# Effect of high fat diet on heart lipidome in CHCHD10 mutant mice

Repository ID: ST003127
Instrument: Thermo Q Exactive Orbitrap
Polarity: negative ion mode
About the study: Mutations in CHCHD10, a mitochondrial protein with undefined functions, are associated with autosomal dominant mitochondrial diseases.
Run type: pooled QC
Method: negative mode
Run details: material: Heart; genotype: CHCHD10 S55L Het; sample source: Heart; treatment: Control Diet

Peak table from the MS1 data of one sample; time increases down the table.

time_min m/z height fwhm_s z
13.08 887.505 2.2e5 11 1
13.09 859.525 1.1e5 11 1
13.10 717.471 1.6e5 10 1
13.11 857.518 7.0e5 13 1
13.12 619.480 1.1e5 12 -
13.15 948.506 1.7e5 13 -
13.15 846.537 1.2e5 11 1
13.17 947.503 3.0e5 14 -
13.18 1167.700 6.7e5 10 -
13.18 845.534 2.0e5 11 -
13.20 1169.706 1.7e5 10 1
13.23 1235.687 1.2e5 10 -
13.23 660.426 1.2e5 10 -
13.24 1168.703 5.1e5 10 -
13.24 574.451 1.9e5 10 -
13.25 798.529 2.4e5 14 1
13.26 719.487 1.5e5 10 -
13.28 634.410 1.1e5 10 -
13.29 916.532 1.6e5 13 -
13.30 1219.692 1.9e5 12 -
13.30 1236.686 1.1e5 13 1
13.30 865.535 1.0e5 11 -
13.31 917.535 8.5e4 13 -
13.32 743.487 3.8e5 15 1
13.32 907.535 1.8e5 11 1
13.32 1220.695 1.3e5 11 -
13.32 604.461 8.8e4 9 -
13.33 870.537 1.4e5 10 1
13.34 850.551 1.5e5 13 -
13.34 761.545 1.3e5 11 1
13.37 869.534 2.2e5 10 -
13.37 793.502 1.3e5 12 -
13.39 917.480 8.5e4 14 1
13.41 645.510 1.1e5 11 -
13.42 784.492 6.0e5 11 1
13.42 917.980 8.0e4 13 1
13.43 852.480 1.0e5 9 1
13.45 782.534 8.7e4 9 -
13.50 856.513 2.9e5 12 -
13.51 1193.716 1.4e5 10 1
13.51 830.478 9.3e4 10 -
13.51 813.490 2.2e5 10 -
13.53 814.493 1.3e5 9 -
13.55 821.534 4.0e5 12 -
13.55 890.518 1.9e5 13 1
13.55 839.519 1.1e5 10 1
13.57 618.477 9.6e4 11 1
13.59 1177.720 3.5e5 11 -
13.60 1179.726 1.0e5 9 -
13.61 863.505 1.3e5 11 1
13.62 1178.724 2.2e5 11 -
13.63 832.512 2.0e5 15 1
13.65 1474.826 4.8e5 12 1
13.65 734.476 1.0e5 9 -
13.65 880.494 8.2e4 12 -
13.66 652.456 2.2e5 11 1
13.66 1464.796 9.6e4 10 -
13.66 1491.816 8.2e4 10 -
13.67 960.519 8.5e4 11 -
13.67 904.511 1.7e5 10 1
13.68 916.552 1.4e5 5 -
13.68 983.536 1.3e5 9 -
13.68 814.520 8.4e4 7 -
13.68 901.574 8.1e4 5 -
13.69 966.547 4.6e5 11 1
13.69 841.535 1.6e5 11 1
13.69 271.054 1.3e5 45 -
13.70 888.532 2.0e5 9 1
13.70 956.517 9.1e4 8 1
13.71 892.532 2.8e5 12 1
13.71 1034.534 1.6e5 9 1
13.71 1028.514 8.3e4 10 -
13.72 915.550 2.9e5 12 -
13.72 951.532 9.1e4 13 1
13.73 901.540 2.5e5 11 -
13.74 786.498 8.1e4 11 -
13.76 967.500 8.4e4 15 -
13.76 839.521 8.1e4 4 -
13.77 249.978 9.9e4 5 -
13.78 916.530 2.8e5 22 -
13.78 902.546 1.6e5 13 1
13.78 837.489 2.5e5 11 1
13.79 949.505 2.6e5 11 1
13.80 917.533 1.9e5 20 1
13.80 866.538 1.2e5 18 -
13.80 966.494 1.2e5 10 -
13.80 933.519 8.1e4 11 -
13.81 984.518 1.1e5 16 -
13.81 905.476 8.1e4 7 -
13.81 854.480 1.4e5 8 -
13.81 851.554 8.9e4 9 -
13.82 1017.493 8.4e4 9 1
13.87 834.507 4.5e5 11 1
13.89 736.524 8.7e4 11 1
13.90 719.534 9.2e5 12 1
13.91 924.576 1.8e5 12 -
13.91 743.488 1.9e5 11 1
13.91 787.522 1.5e5 11 1
13.92 975.522 1.4e5 9 1
13.94 1177.720 1.9e5 10 1
13.94 925.578 1.1e5 9 -
13.94 632.492 8.8e4 9 -
13.95 722.497 1.9e5 10 -
13.96 838.518 9.1e4 16 -
13.98 909.541 2.1e5 11 -
13.98 723.501 8.9e4 10 -
13.98 858.499 8.0e4 10 -
14.00 909.499 9.6e4 11 -
14.01 855.477 2.1e5 10 -
14.01 869.489 1.4e5 11 -
14.01 870.434 1.4e5 9 -
14.01 923.465 1.0e5 9 -
14.01 992.467 8.4e4 8 -
14.02 969.462 1.7e5 10 1
14.02 975.478 1.6e5 9 -
14.03 856.495 8.2e5 10 -
14.03 901.475 2.7e5 10 1
14.04 829.478 4.1e5 13 1
14.04 1544.040 2.5e5 7 1
14.04 912.445 1.4e5 11 -
14.05 871.441 1.8e5 10 -
14.05 872.553 1.3e5 9 -
14.05 810.508 1.3e5 10 -
14.05 248.921 1.1e5 7 -
14.06 907.492 5.1e5 10 1
14.06 857.496 3.2e5 9 -
14.06 1566.029 1.0e5 6 1
14.06 980.583 9.9e4 9 -
14.06 913.451 1.1e5 12 -
14.07 760.492 5.1e5 13 1
14.07 826.551 2.2e5 10 -
14.07 871.549 2.1e5 10 -
14.07 924.481 2.0e5 9 -
14.07 723.460 1.8e5 9 1
14.07 914.453 1.0e5 6 -
14.07 851.559 9.7e4 4 -
14.09 897.466 1.4e5 12 -
14.10 309.170 8.0e4 3 -
14.11 749.516 1.3e5 11 -
14.12 891.478 2.1e5 13 1
14.13 828.479 4.2e5 10 -
14.14 896.467 1.4e5 9 -
14.15 748.512 2.8e5 16 -
14.16 735.521 1.1e5 9 1
14.17 762.539 2.3e5 7 1
14.17 976.526 1.0e5 5 -
14.18 797.521 8.6e4 7 -
14.19 922.484 9.7e4 6 -
14.20 799.532 4.8e5 10 1
14.20 695.994 9.2e4 5 -
14.20 1028.526 9.1e4 5 -
14.21 813.537 3.5e5 10 -
14.21 879.214 3.0e5 8 1
14.21 1576.111 1.6e5 8 -
14.21 1012.542 1.4e5 6 -
14.21 949.506 1.2e5 6 -
14.21 1000.504 1.2e5 5 -
14.22 1010.534 6.9e5 16 -
14.22 1065.993 1.8e5 4 -
14.22 643.434 1.7e5 7 -
14.22 1078.521 1.6e5 9 1
14.22 961.539 1.2e5 3 -
14.22 249.977 1.1e5 3 -
14.22 313.078 9.8e4 7 -
14.23 798.528 9.5e5 13 -
14.23 867.533 3.7e5 13 1
14.23 988.538 2.6e5 11 -
14.23 854.495 2.4e5 6 -
14.23 1021.503 1.2e5 6 -
14.23 223.028 9.2e4 6 -
14.24 877.214 4.8e5 8 1
14.24 1072.504 2.0e5 14 1
14.24 1022.491 1.7e5 9 -
14.24 1061.493 1.4e5 3 -
14.24 1575.105 1.4e5 7 -
14.24 685.524 1.4e5 5 -
14.24 239.059 1.3e5 6 -
14.24 1084.629 1.1e5 5 -
14.25 1011.539 3.9e5 15 -
14.25 926.530 3.8e5 9 1
14.25 933.522 2.0e5 15 1
14.25 231.087 1.0e5 4 -
14.25 1016.642 2.5e5 13 1
14.25 855.498 1.7e5 9 -
14.26 958.521 4.4e5 16 -
14.26 786.506 2.2e5 12 -
14.26 809.508 1.6e5 9 -
14.27 1004.517 4.3e5 16 1
14.27 875.474 1.8e5 2 -
14.27 218.893 1.3e5 6 -
14.27 218.768 1.3e5 8 -
14.27 865.534 8.8e5 12 -
14.27 271.045 1.6e5 12 -
14.28 959.535 5.1e5 14 -
14.28 1015.638 3.9e5 16 -
14.28 1366.976 2.3e5 115 -
14.28 1027.520 2.3e5 17 -
14.28 787.511 1.7e5 5 -
14.28 749.544 1.4e5 8 -
14.28 1020.491 1.2e5 6 -
